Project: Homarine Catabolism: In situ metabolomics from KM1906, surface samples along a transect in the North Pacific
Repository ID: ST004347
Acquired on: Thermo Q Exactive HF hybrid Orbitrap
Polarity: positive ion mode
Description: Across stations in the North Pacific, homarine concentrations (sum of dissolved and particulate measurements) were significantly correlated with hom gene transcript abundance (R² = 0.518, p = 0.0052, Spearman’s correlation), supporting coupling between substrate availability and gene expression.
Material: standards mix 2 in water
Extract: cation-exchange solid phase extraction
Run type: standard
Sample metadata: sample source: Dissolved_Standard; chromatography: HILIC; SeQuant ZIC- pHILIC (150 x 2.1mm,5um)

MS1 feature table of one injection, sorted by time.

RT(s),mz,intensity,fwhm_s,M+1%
755,308.091,4.8e4,32,-
755,91.042,3.0e4,10,-
755,471.071,2.5e4,8,-
757,181.159,2.5e4,5,-
757,67.042,2.4e4,7,-
757,60.058,1.1e5,5,-
757,573.033,3.3e4,17,-
757,239.128,3.0e4,81,-
758,88.022,1.7e5,18,-
758,134.027,1.2e5,13,-
758,344.127,4.0e4,27,-
758,154.086,2.9e4,20,-
759,154.986,4.5e4,83,-
759,278.995,3.4e4,23,-
759,261.031,3.3e4,12,-
759,289.021,3.2e4,12,-
759,251.065,3.2e4,8,-
759,213.149,2.9e4,36,-
759,135.117,2.9e4,32,-
759,206.140,2.7e4,15,-
760,267.039,7.1e4,13,-
760,229.083,5.1e4,17,-
760,156.102,2.8e4,18,-
760,320.021,2.7e4,10,-
760,183.993,2.5e4,18,-
761,60.058,1.0e5,6,-
761,148.040,3.2e4,20,-
761,306.005,2.8e4,14,-
761,60.067,2.7e4,20,-
761,230.043,2.5e4,23,-
762,281.248,2.7e4,21,-
763,166.966,9.5e4,91,-
763,179.990,3.3e4,37,-
764,248.053,7.7e4,15,-
764,231.027,5.4e4,15,-
764,352.968,2.8e4,13,-
764,319.150,2.6e4,8,-
765,213.016,1.1e5,15,-
765,330.986,6.8e4,16,-
767,299.132,1.6e5,12,-
